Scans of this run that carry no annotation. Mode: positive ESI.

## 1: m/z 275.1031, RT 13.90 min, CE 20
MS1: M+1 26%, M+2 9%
#Peak m/z,Int.
101.070,27.7
102.053,8.0
103.020,26.9
106.084,18.7
111.090,7.7
113.110,7.7
116.999,11.3
131.014,29.5
141.032,16.3
147.045,9.4
148.041,12.9
158.061,8.4
159.044,78.3
169.088,8.5
204.066,100.0
211.106,9.0
229.101,40.2
230.101,10.0
257.093,19.4
258.095,15.5
259.088,14.8
275.102,56.3

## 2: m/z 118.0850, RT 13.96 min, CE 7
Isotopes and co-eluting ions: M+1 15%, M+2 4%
#Peak m/z,Int.
103.051,1.1
118.085,100.0

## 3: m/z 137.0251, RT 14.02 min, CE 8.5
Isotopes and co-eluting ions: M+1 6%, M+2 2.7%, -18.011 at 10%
#Peak m/z,Int.
105.999,3.0
108.045,2.9
109.036,3.2
110.071,6.9
119.012,25.3
120.019,7.0
120.047,6.3
137.025,100.0

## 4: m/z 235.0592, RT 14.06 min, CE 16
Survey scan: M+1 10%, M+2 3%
#Peak m/z,Int.
103.056,3.1
110.070,4.7
111.064,1.4
114.054,5.9
136.084,3.5
138.947,6.2
155.034,5.3
159.109,2.5
160.046,4.5
168.062,5.8
174.099,4.4
188.090,9.8
217.051,6.3
235.058,100.0

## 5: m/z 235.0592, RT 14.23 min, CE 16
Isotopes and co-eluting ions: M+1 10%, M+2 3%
#Peak m/z,Int.
130.063,2.8
132.060,3.6
160.041,2.4
160.107,2.3
163.103,1.3
171.004,4.9
174.985,4.3
175.086,6.0
176.074,4.5
182.127,4.5
188.100,8.1
198.915,3.3
202.086,7.7
235.058,100.0

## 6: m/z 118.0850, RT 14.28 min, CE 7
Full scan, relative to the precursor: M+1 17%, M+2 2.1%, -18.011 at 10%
#Peak m/z,Int.
104.058,2.0
118.085,100.0

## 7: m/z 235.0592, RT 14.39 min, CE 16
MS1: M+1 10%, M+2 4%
#Peak m/z,Int.
114.050,3.1
116.070,6.0
126.054,2.0
128.076,3.0
130.050,2.3
131.053,3.1
133.098,2.9
135.009,14.2
137.057,5.4
138.947,4.6
146.058,3.9
147.050,2.9
151.004,5.0
155.077,7.2
170.081,4.3
189.049,3.3
199.156,6.4
217.046,2.7
218.049,2.6
218.099,2.4
221.126,5.3
235.058,100.0

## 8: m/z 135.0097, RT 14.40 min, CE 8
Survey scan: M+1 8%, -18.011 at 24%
#Peak m/z,Int.
104.998,11.7
106.002,3.7
107.013,4.2
108.017,1.9
108.089,2.5
118.037,3.0
119.004,1.5
119.032,4.4
119.986,1.7
135.010,100.0

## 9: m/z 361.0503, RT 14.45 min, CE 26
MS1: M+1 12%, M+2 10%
#Peak m/z,Int.
100.073,43.3
119.015,25.1
123.052,44.6
125.091,34.8
130.047,35.6
130.086,30.4
141.098,100.0
143.078,27.5
151.086,32.2
156.962,63.5
162.061,31.6
168.080,30.8
195.075,25.6
202.089,65.4
222.120,32.3
227.142,39.4
261.053,28.5
263.178,26.4
334.176,28.8
343.097,27.0
344.163,61.1
359.153,32.3

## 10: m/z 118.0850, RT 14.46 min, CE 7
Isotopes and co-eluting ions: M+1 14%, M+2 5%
#Peak m/z,Int.
101.024,5.7
118.085,100.0

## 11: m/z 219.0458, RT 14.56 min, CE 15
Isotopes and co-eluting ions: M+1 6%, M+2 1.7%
#Peak m/z,Int.
103.019,9.0
103.076,17.8
104.054,7.8
117.074,12.3
130.046,12.7
131.016,43.3
132.040,7.4
148.070,8.2
156.062,15.1
159.051,26.8
160.047,34.5
160.059,36.8
161.039,12.6
172.094,100.0
173.096,10.7
174.078,7.5
176.028,9.0
178.071,17.2
201.102,12.0
202.066,15.1
202.145,15.8
219.043,74.9

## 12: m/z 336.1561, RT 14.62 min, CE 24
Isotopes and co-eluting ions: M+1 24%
#Peak m/z,Int.
100.072,5.4
101.071,5.4
115.087,11.5
121.031,7.5
123.042,5.3
125.107,7.5
127.085,5.7
135.010,20.3
138.948,5.8
145.094,5.0
159.044,6.8
166.049,5.1
197.124,5.6
219.012,8.7
229.097,10.6
238.109,8.5
247.109,10.9
265.119,97.3
266.111,5.2
300.134,7.2
321.146,10.4
336.155,100.0

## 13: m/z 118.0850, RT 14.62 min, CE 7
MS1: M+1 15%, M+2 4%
#Peak m/z,Int.
103.052,4.8
118.085,100.0

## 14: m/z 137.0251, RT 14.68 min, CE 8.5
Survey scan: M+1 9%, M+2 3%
#Peak m/z,Int.
110.086,0.9
118.993,4.2
119.015,8.3
137.025,100.0

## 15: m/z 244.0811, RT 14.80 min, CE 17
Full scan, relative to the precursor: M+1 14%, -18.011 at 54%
#Peak m/z,Int.
102.089,54.7
103.021,59.6
103.054,36.1
107.059,42.5
114.090,68.4
120.043,64.8
124.076,76.4
126.054,54.9
127.082,65.6
132.009,49.6
134.061,100.0
134.993,43.5
151.039,43.8
164.067,76.1
166.058,41.9
182.077,76.9
182.090,46.8
184.075,73.5
185.038,38.9
198.071,36.4
208.056,68.9
226.046,48.3

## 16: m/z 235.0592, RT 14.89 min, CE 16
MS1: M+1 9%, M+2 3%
#Peak m/z,Int.
102.051,13.6
114.057,1.5
114.081,4.0
132.064,6.3
160.048,8.5
175.045,9.7
209.137,15.8
235.059,100.0

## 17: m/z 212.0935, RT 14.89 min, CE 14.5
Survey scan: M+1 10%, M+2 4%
#Peak m/z,Int.
108.989,3.1
113.103,5.0
113.951,4.9
119.015,20.1
119.057,3.3
121.031,10.0
122.031,7.1
123.010,36.6
125.094,7.5
126.078,2.1
128.115,5.8
134.027,10.8
147.046,8.6
158.060,3.4
168.111,10.9
176.072,100.0
177.075,12.9
198.081,3.2
212.093,72.3

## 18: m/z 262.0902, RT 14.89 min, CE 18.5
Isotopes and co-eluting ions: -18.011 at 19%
#Peak m/z,Int.
111.042,69.4
114.053,35.8
128.070,36.0
130.047,39.7
131.057,26.1
133.060,41.1
135.006,25.6
138.102,34.8
145.030,30.7
152.068,46.5
158.043,53.3
159.043,37.7
172.057,26.3
180.066,44.9
181.067,23.9
182.079,57.1
184.050,27.2
196.092,31.4
198.072,70.9
208.057,81.5
216.086,100.0
244.076,44.3

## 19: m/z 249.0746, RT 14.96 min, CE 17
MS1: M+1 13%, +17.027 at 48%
#Peak m/z,Int.
102.051,9.2
105.033,8.3
108.041,11.2
110.058,12.8
117.017,15.4
126.054,8.5
136.064,8.5
142.046,9.6
148.041,10.5
148.075,15.4
150.030,8.6
151.904,13.6
158.043,13.4
160.042,8.7
187.134,11.1
209.137,9.4
216.120,11.6
223.977,13.8
225.135,8.7
230.101,17.7
231.074,10.6
249.073,100.0

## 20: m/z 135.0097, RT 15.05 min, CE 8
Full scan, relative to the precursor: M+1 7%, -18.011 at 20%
#Peak m/z,Int.
105.000,22.1
107.015,11.7
108.041,2.1
135.010,100.0

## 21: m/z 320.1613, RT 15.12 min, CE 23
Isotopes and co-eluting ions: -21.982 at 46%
#Peak m/z,Int.
102.053,5.8
111.089,4.7
124.086,2.4
125.094,21.5
126.078,5.5
126.100,6.1
137.106,1.9
138.100,17.4
140.116,3.2
141.065,2.0
145.045,2.5
149.021,2.4
183.110,2.4
202.088,4.2
204.081,2.3
279.134,4.6
284.141,5.8
285.139,1.9
291.138,6.2
304.149,2.1
304.165,2.1
320.161,100.0

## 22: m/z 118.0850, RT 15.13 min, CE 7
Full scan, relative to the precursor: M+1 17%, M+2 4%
#Peak m/z,Int.
104.061,2.4
118.084,100.0

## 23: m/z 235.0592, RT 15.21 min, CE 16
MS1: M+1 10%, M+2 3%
#Peak m/z,Int.
110.069,6.7
112.039,6.2
119.990,2.3
131.034,2.2
153.053,3.3
162.989,1.6
194.983,0.9
203.038,3.6
235.059,100.0

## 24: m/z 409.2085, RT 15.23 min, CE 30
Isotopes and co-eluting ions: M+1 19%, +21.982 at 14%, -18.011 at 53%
#Peak m/z,Int.
100.074,12.7
111.091,6.3
113.107,8.8
121.031,6.2
126.076,7.3
127.085,30.1
129.103,7.8
135.010,23.3
143.079,14.4
155.080,100.0
198.121,20.4
202.086,17.0
238.109,13.5
239.111,6.1
253.162,5.9
266.103,16.3
267.104,7.2
279.134,5.8
285.121,7.5
321.143,22.2
392.199,6.7
407.200,6.7

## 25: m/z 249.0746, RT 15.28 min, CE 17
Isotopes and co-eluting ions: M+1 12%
#Peak m/z,Int.
100.049,18.0
107.031,11.7
108.041,32.1
110.094,17.5
111.090,9.0
112.070,11.9
136.060,28.7
142.047,31.9
168.059,11.1
175.039,15.6
188.085,9.8
196.965,29.4
203.067,26.6
206.056,12.3
207.132,25.9
223.974,55.2
230.174,12.2
231.095,14.1
232.070,9.8
233.090,15.0
240.183,11.8
249.076,100.0

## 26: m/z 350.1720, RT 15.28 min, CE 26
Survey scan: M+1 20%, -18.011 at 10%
#Peak m/z,Int.
100.074,7.7
100.930,4.5
121.029,9.5
125.106,5.6
135.007,7.9
140.114,5.8
141.015,6.7
141.102,8.2
160.005,5.7
202.050,6.3
202.088,10.7
214.154,4.6
217.032,5.0
220.064,6.7
238.104,7.2
262.056,4.7
265.120,76.8
266.117,6.9
279.135,49.5
281.150,5.6
316.166,12.2
350.172,100.0

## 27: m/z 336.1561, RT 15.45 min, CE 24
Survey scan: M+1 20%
#Peak m/z,Int.
100.074,8.5
121.030,14.6
127.084,8.3
135.010,10.9
138.102,5.7
138.950,8.9
159.044,8.7
164.965,8.9
201.002,7.6
201.126,5.4
202.088,7.9
219.012,14.7
238.070,7.3
238.110,7.2
261.058,6.3
265.120,100.0
266.103,10.1
266.121,11.0
307.166,10.5
318.145,6.3
321.140,8.7
336.156,91.7

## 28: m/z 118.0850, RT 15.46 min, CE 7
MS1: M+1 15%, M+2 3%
#Peak m/z,Int.
103.052,1.2
118.085,100.0

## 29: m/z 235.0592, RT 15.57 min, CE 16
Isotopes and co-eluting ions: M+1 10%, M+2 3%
#Peak m/z,Int.
101.070,6.6
103.016,3.9
121.029,2.1
135.012,3.0
138.948,4.5
146.057,6.9
167.057,4.5
192.983,3.1
217.052,1.7
218.049,2.9
235.059,100.0

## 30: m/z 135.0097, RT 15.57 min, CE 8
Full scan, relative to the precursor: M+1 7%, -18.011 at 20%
#Peak m/z,Int.
105.000,11.8
107.017,3.2
119.036,3.0
120.036,0.6
135.010,100.0

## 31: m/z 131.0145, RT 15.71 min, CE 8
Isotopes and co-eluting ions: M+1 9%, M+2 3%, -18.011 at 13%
#Peak m/z,Int.
101.004,4.7
103.019,2.7
104.045,3.9
105.001,4.5
112.020,3.3
113.004,67.4
114.005,13.0
114.099,5.9
115.021,5.2
131.015,100.0

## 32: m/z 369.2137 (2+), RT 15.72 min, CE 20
#Peak m/z,Int.
100.075,29.7
114.102,42.7
115.085,50.1
128.069,24.3
157.096,100.0
158.127,69.2
202.088,23.8
238.110,72.2
247.108,23.7
265.119,22.2
266.103,88.8
281.149,54.5
283.129,33.5
322.173,31.7
331.150,42.1
332.158,73.4
350.170,95.2
351.202,87.7
352.186,24.3
367.131,30.5
367.206,27.2
369.213,77.9

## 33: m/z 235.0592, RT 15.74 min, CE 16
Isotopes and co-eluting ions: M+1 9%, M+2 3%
#Peak m/z,Int.
123.112,4.2
167.137,5.1
171.132,3.6
217.052,2.6
235.057,100.0

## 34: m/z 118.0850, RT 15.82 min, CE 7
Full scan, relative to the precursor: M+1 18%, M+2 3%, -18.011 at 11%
#Peak m/z,Int.
100.047,1.1
100.986,1.7
104.061,3.7
118.085,100.0

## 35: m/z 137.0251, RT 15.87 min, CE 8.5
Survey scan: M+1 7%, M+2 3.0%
#Peak m/z,Int.
105.999,2.8
106.010,3.7
106.995,3.6
119.015,22.2
119.035,10.0
137.025,100.0

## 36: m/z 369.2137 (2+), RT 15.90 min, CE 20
#Peak m/z,Int.
100.074,15.0
115.086,23.6
121.030,13.0
135.010,15.8
146.080,15.1
155.079,25.4
157.095,39.4
158.128,42.3
238.109,41.1
247.106,11.8
265.120,26.4
266.103,100.0
281.150,43.3
282.153,14.8
322.173,25.6
331.146,21.1
332.160,44.3
350.171,70.6
351.201,35.5
367.136,14.4
367.202,15.9
369.213,44.5

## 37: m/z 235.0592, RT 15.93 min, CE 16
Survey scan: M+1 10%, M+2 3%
#Peak m/z,Int.
159.043,11.2
204.062,2.2
205.054,4.3
218.049,6.4
235.060,100.0

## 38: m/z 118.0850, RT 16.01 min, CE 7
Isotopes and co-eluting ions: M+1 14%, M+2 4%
#Peak m/z,Int.
116.984,3.5
116.999,23.7
117.067,1.9
117.999,3.6
118.030,2.9
118.085,100.0

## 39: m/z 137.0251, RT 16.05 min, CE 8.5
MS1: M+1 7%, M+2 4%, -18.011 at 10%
#Peak m/z,Int.
107.012,3.6
119.015,21.0
137.025,100.0

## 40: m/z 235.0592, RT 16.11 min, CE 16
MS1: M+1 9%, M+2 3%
#Peak m/z,Int.
103.020,5.3
163.047,1.6
188.093,3.3
197.143,3.4
217.047,2.3
235.059,100.0

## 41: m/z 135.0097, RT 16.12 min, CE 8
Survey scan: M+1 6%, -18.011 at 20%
#Peak m/z,Int.
104.998,10.5
107.085,3.6
108.013,3.2
108.027,1.4
117.018,2.3
119.012,2.3
135.010,100.0

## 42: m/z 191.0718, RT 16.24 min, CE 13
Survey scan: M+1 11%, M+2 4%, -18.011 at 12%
#Peak m/z,Int.
102.092,7.1
103.020,100.0
106.084,13.2
106.977,13.6
108.993,28.5
109.025,7.2
119.014,40.3
127.017,9.0
129.034,9.3
130.086,9.6
131.013,11.2
132.018,24.0
133.030,81.9
134.028,10.4
138.949,10.6
141.036,9.7
144.092,8.3
146.077,11.7
149.024,53.9
159.044,52.8
174.040,7.8
191.074,40.4

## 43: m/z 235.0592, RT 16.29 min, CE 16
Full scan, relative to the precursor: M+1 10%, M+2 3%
#Peak m/z,Int.
103.019,8.4
135.010,3.6
161.065,4.8
177.004,3.3
190.047,10.6
217.047,3.9
235.059,100.0

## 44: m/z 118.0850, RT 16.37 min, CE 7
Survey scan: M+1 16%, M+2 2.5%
#Peak m/z,Int.
103.052,3.6
118.084,100.0

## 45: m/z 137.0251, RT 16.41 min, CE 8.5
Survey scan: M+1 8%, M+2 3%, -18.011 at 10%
#Peak m/z,Int.
104.998,1.9
119.015,5.3
119.035,2.0
120.039,3.1
137.025,100.0

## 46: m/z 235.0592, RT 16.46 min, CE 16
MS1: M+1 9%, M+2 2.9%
#Peak m/z,Int.
135.009,3.7
136.928,4.8
160.046,8.9
198.149,1.8
207.076,1.6
235.057,100.0

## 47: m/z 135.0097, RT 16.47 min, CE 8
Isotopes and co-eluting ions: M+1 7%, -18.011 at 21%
#Peak m/z,Int.
104.999,5.6
105.999,2.2
107.013,2.3
116.998,5.1
119.035,8.2
120.016,4.4
135.010,100.0

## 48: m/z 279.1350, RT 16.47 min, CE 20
#Peak m/z,Int.
107.046,4.6
113.022,4.2
121.031,2.5
123.089,2.3
135.008,4.1
141.097,4.0
143.115,8.6
147.089,2.3
149.022,58.3
155.034,2.1
159.109,2.6
182.957,2.4
201.036,2.8
202.086,11.0
226.067,2.7
236.091,4.6
236.184,2.4
238.108,2.6
261.125,6.2
262.124,1.9
263.140,4.4
279.135,100.0

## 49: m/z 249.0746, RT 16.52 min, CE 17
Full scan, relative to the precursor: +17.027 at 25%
#Peak m/z,Int.
104.019,11.5
105.033,61.1
106.083,15.3
123.061,12.5
124.037,12.1
127.085,11.6
139.120,24.0
143.045,12.1
147.043,16.7
177.062,15.5
178.076,10.9
180.959,13.0
190.062,12.4
196.965,43.1
202.062,17.8
203.072,16.7
204.079,42.8
205.082,12.5
223.972,45.8
231.063,17.8
232.071,42.6
249.074,100.0

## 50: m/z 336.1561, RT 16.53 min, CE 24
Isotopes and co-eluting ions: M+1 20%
#Peak m/z,Int.
112.095,7.9
121.030,15.9
126.076,8.2
135.010,7.5
138.949,10.2
159.048,7.6
162.986,12.5
164.965,11.9
166.979,6.7
190.981,6.7
194.975,12.7
202.089,7.6
229.099,9.3
238.106,12.2
261.059,8.6
265.118,90.9
266.104,13.4
266.120,11.1
302.150,6.4
307.165,11.7
321.142,7.4
336.156,100.0

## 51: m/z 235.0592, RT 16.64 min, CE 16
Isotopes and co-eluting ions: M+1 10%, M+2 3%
#Peak m/z,Int.
118.990,5.5
141.115,8.4
151.905,4.6
159.040,10.4
178.979,4.8
187.141,7.9
217.050,3.6
235.060,100.0

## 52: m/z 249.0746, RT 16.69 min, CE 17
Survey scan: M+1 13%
#Peak m/z,Int.
114.053,6.9
115.056,5.7
122.094,5.3
135.091,12.1
137.020,10.6
147.039,3.8
158.975,6.0
175.036,5.2
179.039,14.8
190.120,4.2
196.962,19.1
202.142,4.3
204.078,7.5
205.087,9.2
206.046,4.0
215.005,13.1
223.060,9.1
223.973,39.8
230.101,13.9
233.095,4.9
233.150,11.5
249.073,100.0

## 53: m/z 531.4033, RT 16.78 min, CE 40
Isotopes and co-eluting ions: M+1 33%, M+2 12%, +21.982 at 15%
#Peak m/z,Int.
104.104,4.6
104.999,100.0
107.082,5.8
113.021,2.6
114.053,2.1
114.087,2.6
115.019,2.4
143.012,4.6
143.081,3.6
156.071,2.0
157.092,3.5
159.012,3.4
168.111,2.1
187.149,2.0
201.111,3.1
266.108,2.2
305.149,2.7
396.208,2.3
493.245,2.3
529.321,2.2

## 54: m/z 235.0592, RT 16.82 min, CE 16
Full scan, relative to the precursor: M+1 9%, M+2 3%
#Peak m/z,Int.
129.056,10.2
145.116,4.3
146.055,6.5
177.955,4.0
189.985,1.2
208.106,5.6
217.047,16.2
235.059,100.0

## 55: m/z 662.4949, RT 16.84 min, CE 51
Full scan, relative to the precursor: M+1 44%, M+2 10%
#Peak m/z,Int.
136.060,100.0
143.079,3.0
180.019,2.3
201.122,2.3
493.246,2.4

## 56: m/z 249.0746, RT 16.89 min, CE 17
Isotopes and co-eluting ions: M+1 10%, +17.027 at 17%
#Peak m/z,Int.
107.061,6.1
112.110,5.7
121.087,11.5
129.000,4.5
135.114,5.1
136.003,6.9
142.048,3.8
146.093,7.1
147.042,4.1
148.049,10.3
175.035,9.1
177.064,11.4
191.034,4.2
194.974,10.9
196.960,17.0
204.086,6.8
206.041,10.9
223.973,83.8
230.172,7.1
231.063,14.7
233.083,8.0
249.074,100.0

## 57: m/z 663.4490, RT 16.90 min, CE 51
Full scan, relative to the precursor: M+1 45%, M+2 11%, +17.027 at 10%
#Peak m/z,Int.
136.060,79.6
137.061,5.1
143.079,8.7
155.080,2.0
251.041,2.8
265.028,2.0
273.004,2.9
307.105,4.0
327.074,32.0
363.166,4.5
383.137,75.1
439.200,100.0
495.211,2.3
495.262,45.2

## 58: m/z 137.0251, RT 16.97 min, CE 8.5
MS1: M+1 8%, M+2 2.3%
#Peak m/z,Int.
106.996,4.6
108.093,1.4
111.038,5.9
119.015,15.6
119.035,10.0
119.057,7.0
120.010,4.5
120.036,18.9
121.049,3.8
123.077,5.9
125.094,4.6
137.025,100.0

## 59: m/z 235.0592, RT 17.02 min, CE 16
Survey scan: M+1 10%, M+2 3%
#Peak m/z,Int.
159.043,4.3
167.142,2.6
217.052,5.4
218.059,2.6
235.060,100.0

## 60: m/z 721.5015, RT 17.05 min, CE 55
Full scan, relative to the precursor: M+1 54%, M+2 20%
#Peak m/z,Int.
113.066,29.0
116.070,42.2
122.028,26.7
123.085,22.9
124.997,24.5
143.078,38.9
153.103,26.4
184.071,72.5
196.872,28.9
197.092,25.3
200.135,22.0
203.108,22.8
214.122,29.0
239.014,21.2
239.148,44.7
251.038,23.2
256.889,26.6
266.106,27.5
327.248,34.0
383.137,71.0
439.197,100.0
495.261,64.3

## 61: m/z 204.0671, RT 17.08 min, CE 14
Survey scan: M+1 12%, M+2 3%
#Peak m/z,Int.
101.013,10.9
103.020,100.0
104.022,5.0
105.015,4.2
115.020,9.8
115.083,3.0
117.999,5.6
129.036,5.3
130.034,3.1
131.014,53.1
132.032,5.1
141.034,16.4
147.046,3.2
148.041,10.2
158.059,9.6
159.045,77.4
159.118,4.6
160.046,14.0
160.057,9.7
176.073,11.9
186.055,4.7
204.067,34.0

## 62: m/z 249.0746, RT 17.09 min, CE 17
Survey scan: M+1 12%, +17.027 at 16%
#Peak m/z,Int.
104.020,4.6
106.086,13.4
121.107,3.1
130.051,4.8
137.079,4.2
138.943,4.3
149.063,2.8
151.073,5.3
161.057,4.9
175.039,15.4
175.083,3.6
191.071,2.7
195.011,3.0
196.965,29.8
204.078,6.8
205.047,3.2
206.096,4.7
208.983,2.6
223.973,100.0
230.063,6.8
232.078,2.6
249.073,51.0

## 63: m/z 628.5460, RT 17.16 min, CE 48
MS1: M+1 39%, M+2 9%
#Peak m/z,Int.
109.099,49.5
111.113,16.6
121.098,32.3
127.109,100.0
128.104,34.8
136.039,17.6
143.078,37.5
145.047,16.4
146.094,23.0
156.044,18.1
184.140,18.0
211.202,24.0
216.124,20.9
232.113,17.8
237.089,15.0
267.118,18.5
383.317,29.5
404.117,48.1
495.095,20.7
516.245,23.9
592.282,20.5
592.977,15.7

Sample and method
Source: Homo sapiens
MS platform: Agilent 6550 QTOF
Material: follicular fluid
Clinical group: unexplained infertility
Method: HILIC positive mode
Sample: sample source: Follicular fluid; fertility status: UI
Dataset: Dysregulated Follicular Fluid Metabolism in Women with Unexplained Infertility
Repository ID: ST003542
